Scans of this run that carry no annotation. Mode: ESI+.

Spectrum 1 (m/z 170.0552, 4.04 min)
strong (>30%): 135.0322 56.9659
medium (5-30%): 124.0882 115.0553 97.9980 96.0654 93.0589 82.0002 70.0663 40.9684

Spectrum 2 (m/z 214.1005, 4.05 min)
strong (>30%): 168.0893 86.0997 82.9971
medium (5-30%): 111.0108 101.0091 97.9952 97.0722 94.0199 44.0512 41.0404

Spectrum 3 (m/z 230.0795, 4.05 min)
strong (>30%): 98.9770
medium (5-30%): 153.0281 124.0428 108.0150 71.9528 56.9659 54.9861
weak (<5%): 170.0537 140.0424

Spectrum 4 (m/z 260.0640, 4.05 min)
strong (>30%): 98.9770
weak (<5%): 170.0500 157.0493 112.0497 56.9701 54.9850

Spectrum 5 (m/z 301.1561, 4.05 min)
strong (>30%): 170.0555
medium (5-30%): 188.0657 153.0281 152.0440 142.0553 140.0408 124.0460 86.0971 72.9612 56.9659

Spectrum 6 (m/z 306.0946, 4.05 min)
strong (>30%): 174.0445

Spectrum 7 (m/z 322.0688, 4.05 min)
strong (>30%): 174.0445
medium (5-30%): 322.0681 190.0173 86.0971
weak (<5%): 170.0518

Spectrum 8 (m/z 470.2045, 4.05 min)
strong (>30%): 470.2071
medium (5-30%): 357.1095
weak (<5%): 413.6679 375.1248 339.1077 320.1316 256.0325 190.0192 152.0613 86.1010

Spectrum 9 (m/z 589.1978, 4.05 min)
strong (>30%): 306.0920
medium (5-30%): 174.0427

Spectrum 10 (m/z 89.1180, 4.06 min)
strong (>30%): 43.0311
weak (<5%): 72.0840 58.0615 47.0519 45.0002 44.0577 42.0212 41.0413 40.9108 40.0311

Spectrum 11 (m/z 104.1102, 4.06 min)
strong (>30%): 60.0824 58.0658 45.0351 44.0493
medium (5-30%): 104.1103 59.0736 42.0349
weak (<5%): 78.0442 43.0201

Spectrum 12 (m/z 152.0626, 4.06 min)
strong (>30%): 135.0355 110.0386
medium (5-30%): 152.0630 107.0372 82.0422 80.0269 55.0299 43.0293
weak (<5%): 134.0509 109.0545

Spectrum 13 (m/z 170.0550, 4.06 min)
strong (>30%): 135.0306 124.0882 115.0553 110.0386 83.0637 56.9648
medium (5-30%): 152.0613 108.0165 81.9964 68.0494

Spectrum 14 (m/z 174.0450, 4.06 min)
strong (>30%): 158.1025 157.0704 132.9240 114.0595 93.0549 87.1067 86.0984 79.9327 56.9659 44.0493

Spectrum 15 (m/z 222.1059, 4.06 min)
strong (>30%): 138.0571 98.9770 96.0475
medium (5-30%): 144.0708 126.0592 98.0634 97.0279 84.0452 69.0337 43.0191

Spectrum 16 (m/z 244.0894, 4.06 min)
strong (>30%): 244.0904 226.0713 112.0527 98.9770
medium (5-30%): 144.0674 138.0522 101.0091 96.0461 84.0478 83.0023

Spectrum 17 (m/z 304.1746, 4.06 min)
strong (>30%): 173.0744 170.0555 156.0488 155.0427 72.0828 56.9659
medium (5-30%): 145.0728 143.0672 127.0615 84.9637

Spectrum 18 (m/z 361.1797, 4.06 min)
strong (>30%): 301.1527 230.0805 170.0518 98.9784
medium (5-30%): 320.1316 319.1667 284.1214 188.0676 153.0298 86.0984

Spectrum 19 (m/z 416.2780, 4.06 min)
strong (>30%): 285.1789
medium (5-30%): 303.1828 301.1601 267.1629
weak (<5%): 239.1730 170.0518 152.0630 111.0463 98.9742 86.0984

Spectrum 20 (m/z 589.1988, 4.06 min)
strong (>30%): 306.0945
medium (5-30%): 174.0427

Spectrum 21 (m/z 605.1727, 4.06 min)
strong (>30%): 322.0656 306.0969
weak (<5%): 174.0464

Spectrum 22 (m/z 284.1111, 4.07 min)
strong (>30%): 152.0630
weak (<5%): 135.0355

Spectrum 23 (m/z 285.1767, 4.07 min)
strong (>30%): 153.0663 152.0613
medium (5-30%): 135.0322
weak (<5%): 136.0351

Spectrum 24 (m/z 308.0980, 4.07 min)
strong (>30%): 176.0470 175.0527 174.0427
medium (5-30%): 243.0573 203.0563 202.0782 162.0283 132.1054 120.0836
weak (<5%): 72.9600

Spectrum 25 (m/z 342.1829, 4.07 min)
strong (>30%): 301.1551 170.0536
medium (5-30%): 319.1692 284.1261 283.1438 188.0657 153.0263 152.0613 59.0606 56.9659

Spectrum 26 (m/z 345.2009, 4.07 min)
strong (>30%): 304.1697 301.1600 285.1741 214.0987 173.0725 170.0555
medium (5-30%): 188.0676 168.0910 153.0281 86.0997

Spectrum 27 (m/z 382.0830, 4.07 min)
strong (>30%): 250.0324
medium (5-30%): 304.1722 214.1008 208.0207 190.0134 173.0743 99.0931 98.9770
weak (<5%): 86.0997 40.9621

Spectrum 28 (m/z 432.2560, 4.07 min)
strong (>30%): 301.1576
medium (5-30%): 337.1333 319.1667 312.0686 301.0283 271.1077 250.0324 170.0536
weak (<5%): 86.0997 69.0758

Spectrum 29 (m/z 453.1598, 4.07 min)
strong (>30%): 321.1104
medium (5-30%): 337.1204 322.1211 319.1767 301.1551 288.1985 280.0497 208.0167 190.0153 152.0630

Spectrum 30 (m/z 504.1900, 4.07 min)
strong (>30%): 504.1874
medium (5-30%): 391.1087
weak (<5%): 403.1172 384.1692 383.1479 357.1147 322.1236 321.1003 281.0172 221.1161

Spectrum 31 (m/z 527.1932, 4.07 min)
strong (>30%): 306.0944
medium (5-30%): 504.1811 174.0445
weak (<5%): 396.1275 330.1051 244.0925 152.0665

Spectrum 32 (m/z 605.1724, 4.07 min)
strong (>30%): 322.0706
weak (<5%): 306.0895

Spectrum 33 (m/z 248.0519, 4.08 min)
strong (>30%): 203.0643 190.0153 142.0218 120.0821 98.9840 86.0957 82.9984
medium (5-30%): 91.0592 84.9352 74.0371

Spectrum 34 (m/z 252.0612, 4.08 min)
strong (>30%): 170.0536 140.0441 124.0459 56.9648
medium (5-30%): 152.0422 142.0603 122.0319 108.0179 83.9782 81.9964

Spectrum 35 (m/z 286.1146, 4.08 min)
strong (>30%): 154.0660 153.0646 152.0595
medium (5-30%): 204.0428 170.0518 147.0174 56.9659
weak (<5%): 160.0558 154.9377 67.9822

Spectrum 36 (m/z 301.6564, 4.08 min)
strong (>30%): 171.0539 170.0518 153.0263 86.0971
medium (5-30%): 256.0234 154.0311 152.0595 140.0441 124.0491 56.9659

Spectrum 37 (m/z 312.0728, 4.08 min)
strong (>30%): 170.0536
medium (5-30%): 211.0866 198.9796 188.0676 152.0422 140.0457 124.0459 98.9798 72.9612 56.9659

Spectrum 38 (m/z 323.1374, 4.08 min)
strong (>30%): 240.9955 170.0555 98.9784 86.0944
medium (5-30%): 208.0187 191.0260 190.0095 180.0469 171.0429 132.1054

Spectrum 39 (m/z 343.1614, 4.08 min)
strong (>30%): 302.1583 171.0539 170.0536 60.0563
medium (5-30%): 301.1503 285.1338 154.0311 153.0263 152.0613 59.0617

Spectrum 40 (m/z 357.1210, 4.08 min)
strong (>30%): 254.0126 244.0245 228.0279 210.0160 171.0594 170.0573 154.0276 152.0613 140.9203 74.0722

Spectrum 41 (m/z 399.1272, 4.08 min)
strong (>30%): 399.1316 286.0363
medium (5-30%): 358.0661 298.0318 268.0273 256.9733 227.0845 208.0329 184.9507 154.9359

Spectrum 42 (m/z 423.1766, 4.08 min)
strong (>30%): 250.0368 140.0740
medium (5-30%): 399.1316 337.1204 286.0386 268.0342 190.0056 152.0595 96.0819 81.0004

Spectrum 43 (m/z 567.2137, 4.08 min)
strong (>30%): 152.0613
medium (5-30%): 507.2182 284.1142
weak (<5%): 337.1256 250.0391 140.0707

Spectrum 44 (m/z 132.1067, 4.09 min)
strong (>30%): 86.0998 44.0513 43.0561
medium (5-30%): 41.0404
weak (<5%): 69.0712

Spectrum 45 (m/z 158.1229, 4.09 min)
strong (>30%): 158.1239 86.1011
medium (5-30%): 112.1168 98.9772 98.0997 95.0503 71.0746 58.0691 44.0531 43.0552

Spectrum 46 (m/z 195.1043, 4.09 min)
strong (>30%): 158.1168 136.0288 123.0090 94.9996 85.0157 82.0143 58.9571 58.0638 56.9670 43.0395

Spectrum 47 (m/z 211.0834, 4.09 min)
strong (>30%): 56.9660
medium (5-30%): 152.0442 125.0326 124.0477 108.0137 100.9951 84.9612 81.0044 72.9625 43.0561

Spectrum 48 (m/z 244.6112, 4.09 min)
strong (>30%): 190.0214 142.0338 102.9692 67.9846 56.9660
medium (5-30%): 204.0391 186.0343 158.0355 81.9978 58.9830

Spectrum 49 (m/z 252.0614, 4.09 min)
strong (>30%): 170.0557 124.0461 56.9660
medium (5-30%): 152.0390 140.0443 122.0321 108.0152 84.9612 83.9770 81.9990

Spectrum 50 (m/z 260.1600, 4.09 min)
strong (>30%): 98.9772 85.0299
weak (<5%): 170.0502 144.1081 140.0376 124.0477 86.0972 60.0825 56.9649

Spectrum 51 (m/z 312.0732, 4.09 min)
strong (>30%): 198.9799 170.0539
medium (5-30%): 211.0787 188.0679 140.0443 124.0524 98.9786 56.9660
weak (<5%): 86.1024 85.0351

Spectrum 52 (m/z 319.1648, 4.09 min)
strong (>30%): 301.1531 261.1356 188.0660 170.0539 154.0767 152.0442 98.9786 86.0959
medium (5-30%): 120.0869 112.9308

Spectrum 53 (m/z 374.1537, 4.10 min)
strong (>30%): 243.0489
medium (5-30%): 225.0437 214.9636 197.0438 195.0289 186.0247 180.1094 156.0191 152.0667 56.9681

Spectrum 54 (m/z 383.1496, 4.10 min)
strong (>30%): 383.1513 323.1439 301.1580 270.0539 252.0636 243.0533
medium (5-30%): 251.0360 250.0328 132.1008 86.0946

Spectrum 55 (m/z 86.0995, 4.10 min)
strong (>30%): 44.0494 41.0413
medium (5-30%): 56.0522 43.0561 42.0367
weak (<5%): 67.0423 57.0583 54.0109 53.0035 45.0163

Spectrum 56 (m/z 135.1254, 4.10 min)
strong (>30%): 89.1172 46.0728 45.0578 44.0503 43.0524
medium (5-30%): 72.0864 57.0668 42.0459 41.0350 40.0294

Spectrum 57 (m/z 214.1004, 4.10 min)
strong (>30%): 168.0913 158.1203 111.0079 86.0998 82.9998
medium (5-30%): 186.0995 154.9361 113.0114 98.9786 84.0827

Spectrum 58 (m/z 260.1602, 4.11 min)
strong (>30%): 98.9772 85.0312
medium (5-30%): 60.0825
weak (<5%): 170.0539 144.1064 86.0985 54.9872

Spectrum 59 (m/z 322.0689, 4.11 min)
strong (>30%): 190.0195 98.9772
medium (5-30%): 204.0391 139.0797 92.8992 86.0998 85.0273 71.9517 60.0836 56.9660

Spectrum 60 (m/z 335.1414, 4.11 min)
strong (>30%): 204.0411
medium (5-30%): 222.0515 190.0214 186.0267 176.0436 160.0453 147.0142 67.9811 56.9660
weak (<5%): 335.1370

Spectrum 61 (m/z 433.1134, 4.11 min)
strong (>30%): 433.1143 204.0350
medium (5-30%): 342.0623 341.0467 302.0098 299.0011 286.0319 244.0336 176.0417 147.0177

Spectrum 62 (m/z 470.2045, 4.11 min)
strong (>30%): 470.2016
medium (5-30%): 452.1337 433.1201 429.1341 410.0663 357.1126 328.0533 327.0563 306.1514 214.9677

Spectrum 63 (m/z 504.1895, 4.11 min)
strong (>30%): 504.1913
medium (5-30%): 470.2016
weak (<5%): 463.1249 413.1484 391.1148 370.0769 362.0294 357.1153 61.9409 43.0183

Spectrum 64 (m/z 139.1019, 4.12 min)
strong (>30%): 81.0473
medium (5-30%): 111.0938 110.0725 56.9659 54.0388
weak (<5%): 123.0931 97.0293 77.0443 43.0321 41.0314

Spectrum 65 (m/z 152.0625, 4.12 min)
strong (>30%): 135.0339 110.0372
medium (5-30%): 152.0596 109.0561 107.0372 80.0270 55.0320
weak (<5%): 82.0397 53.0147 43.0312

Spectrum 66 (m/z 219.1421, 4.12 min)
strong (>30%): 98.9757 86.0984 72.0816
medium (5-30%): 146.0614 145.0780 131.0641 128.0504 74.0614 60.0498 55.0560

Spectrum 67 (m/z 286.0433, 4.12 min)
strong (>30%): 204.0469 186.0361 154.0626 153.0647 152.0614 67.9834
medium (5-30%): 184.9470 176.0416 154.9360 147.0141

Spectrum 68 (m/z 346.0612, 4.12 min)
strong (>30%): 256.9667 215.1035 198.9778 174.0465 98.9855
medium (5-30%): 286.1838 240.1695 169.0966 156.9736 56.9712

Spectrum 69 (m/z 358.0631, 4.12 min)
strong (>30%): 256.9689
medium (5-30%): 286.0459 274.9743 214.9613 103.0419 98.9799 89.0628 86.0997
weak (<5%): 196.9510 154.9395

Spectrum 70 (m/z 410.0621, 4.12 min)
strong (>30%): 328.0531
medium (5-30%): 369.1255 346.0634 256.9824 252.0611 232.9695 230.0742 214.9613 204.0429 174.0465

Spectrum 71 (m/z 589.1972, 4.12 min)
strong (>30%): 306.0872
medium (5-30%): 328.0582 174.0483
weak (<5%): 529.1409

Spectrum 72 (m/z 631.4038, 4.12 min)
strong (>30%): 631.4014
medium (5-30%): 306.0946
weak (<5%): 589.2071 283.0896 233.1476 224.0179 197.8375 174.0483 129.0447 112.0661

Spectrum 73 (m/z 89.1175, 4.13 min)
strong (>30%): 43.0312
medium (5-30%): 72.0840 44.0587 42.0367
weak (<5%): 58.0305 46.0642 45.9174 45.0370 41.0368 40.0667

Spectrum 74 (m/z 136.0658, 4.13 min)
strong (>30%): 119.0372
medium (5-30%): 136.0631 94.0445 92.0247 91.0553 90.1230 68.9777 67.0331 44.0531
weak (<5%): 43.0302

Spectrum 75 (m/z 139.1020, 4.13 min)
strong (>30%): 81.0473 56.9659
medium (5-30%): 93.0441 54.0336
weak (<5%): 122.0770 110.0696 43.0201

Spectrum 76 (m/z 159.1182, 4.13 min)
strong (>30%): 72.0840 55.0549 42.0349
medium (5-30%): 132.0845 130.0701 117.0629 115.0553 113.1129 98.9813 71.9540

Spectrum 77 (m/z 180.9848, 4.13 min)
strong (>30%): 98.9785
medium (5-30%): 54.9872
weak (<5%): 71.9540

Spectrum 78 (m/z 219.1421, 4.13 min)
strong (>30%): 98.9785 72.0828
medium (5-30%): 86.0984 71.9516 60.0476 55.0549
weak (<5%): 147.0618 131.0641 102.9691 44.0512

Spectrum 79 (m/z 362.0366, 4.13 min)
strong (>30%): 302.1561 270.9760 269.9682 260.9651 232.9695 231.0878 214.9655 171.0540 112.9232 98.9799

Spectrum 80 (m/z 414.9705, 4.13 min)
strong (>30%): 256.9734
medium (5-30%): 357.1230 314.0730 270.0652 244.0180 243.0487 185.1076 157.0969 86.0997 70.0675

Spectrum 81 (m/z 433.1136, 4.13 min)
strong (>30%): 433.1139
medium (5-30%): 392.0489 342.0464 341.0490 332.0513 320.0236 313.0775 286.0388 244.0246 56.9638

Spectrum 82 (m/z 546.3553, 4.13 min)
strong (>30%): 546.3510 260.2051 242.1949 129.1054 86.0984
medium (5-30%): 528.3362 373.2927 287.1594 84.0826
weak (<5%): 433.2572

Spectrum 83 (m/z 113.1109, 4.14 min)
strong (>30%): 96.0297 80.0522 70.0699 53.9789 51.9792 49.0341 47.0047 44.0522 43.0238 42.0367

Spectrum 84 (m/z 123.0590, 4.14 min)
strong (>30%): 80.0497 78.0368 42.0349
medium (5-30%): 123.0619 82.0563 53.0393 41.0278
weak (<5%): 95.0626 62.0803 40.0196

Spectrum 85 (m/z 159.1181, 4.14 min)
strong (>30%): 72.0828 55.0560
medium (5-30%): 159.1203 142.0689 132.0846 130.0669 117.0629 115.0569 98.9757 42.0349

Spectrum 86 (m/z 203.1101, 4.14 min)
strong (>30%): 157.0494 130.0685 120.0760 119.0787 115.0599 101.0092 98.9799 82.9998 72.0876 44.0503

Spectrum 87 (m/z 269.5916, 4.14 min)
strong (>30%): 188.0620 170.0557 120.0807 103.0434 98.9785 89.0681 87.0399 84.9651 56.9702 54.9903

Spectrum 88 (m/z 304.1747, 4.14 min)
strong (>30%): 173.0764 145.1000 113.0592 111.1190 97.0875 95.0900 86.1037 85.0338 74.9202 58.0241

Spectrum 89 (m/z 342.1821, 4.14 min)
strong (>30%): 301.1555 170.0538
medium (5-30%): 284.1264 283.1512 240.9936 188.0640 153.0282 152.0597 98.9743 59.0618

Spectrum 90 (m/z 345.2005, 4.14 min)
strong (>30%): 304.1774 301.1628 214.0969 170.0520 129.1038 86.0998
medium (5-30%): 285.1863 197.0753 72.0828 60.0552

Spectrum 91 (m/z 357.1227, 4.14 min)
strong (>30%): 357.1178 337.1208 321.0906 274.9558 244.0379 238.0096 226.0165 214.9635 73.0790
medium (5-30%): 40.0453

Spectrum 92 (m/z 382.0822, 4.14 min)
strong (>30%): 341.1426 251.0938 250.0415 248.0787 228.0579 190.0078 132.1072 99.0974 86.0998
medium (5-30%): 74.0687

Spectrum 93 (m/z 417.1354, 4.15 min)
strong (>30%): 417.1370 357.1284 326.0759 304.0524 286.1839 286.0342 174.0391
medium (5-30%): 204.0410 166.0857 150.0561

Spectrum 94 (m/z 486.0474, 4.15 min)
strong (>30%): 433.1200 417.1428 384.9661 355.1234 328.0609
medium (5-30%): 148.9752 129.1054 107.9260 70.0475 66.9468

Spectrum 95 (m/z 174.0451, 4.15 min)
strong (>30%): 146.0683 70.9538 70.0675 69.0723 68.0518 59.0758 58.0691 55.0549 44.0522 41.0404

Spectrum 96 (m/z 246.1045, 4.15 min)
strong (>30%): 148.0469 103.0049 85.0312
medium (5-30%): 111.0627 108.0458 98.9841 81.9430 72.9625 67.9846 57.0753

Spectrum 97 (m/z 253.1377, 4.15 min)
strong (>30%): 171.0559 170.0557 125.0514 124.0430 67.9846 56.9649
medium (5-30%): 100.9922 96.0655 85.0312 71.9528

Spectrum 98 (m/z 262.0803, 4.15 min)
strong (>30%): 188.0794 142.0370 130.0669 98.9799 86.0958 85.0312 82.9857 67.9765 56.9670 40.9630

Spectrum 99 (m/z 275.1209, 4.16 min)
strong (>30%): 275.1190 98.9743
medium (5-30%): 214.9656 155.0271 102.9778 101.8755 87.1016 86.0998 81.9685 80.8779

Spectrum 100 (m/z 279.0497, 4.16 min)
strong (>30%): 149.0266
medium (5-30%): 201.0568 98.9757 57.0710
weak (<5%): 159.0033 152.9326 121.0327 110.9783

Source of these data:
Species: Homo sapiens
Acquired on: ABI Sciex 6600 TripleTOF
Genotype: YEATS4 knockdown
Material: breast cancer cells
Strain: MCF-7
Sample: sample source: MCF-7 cell; chromatography: Reversed phase; ACQUITY UPLC BEH Amide (100 x 2.1mm,1.7um)
Project: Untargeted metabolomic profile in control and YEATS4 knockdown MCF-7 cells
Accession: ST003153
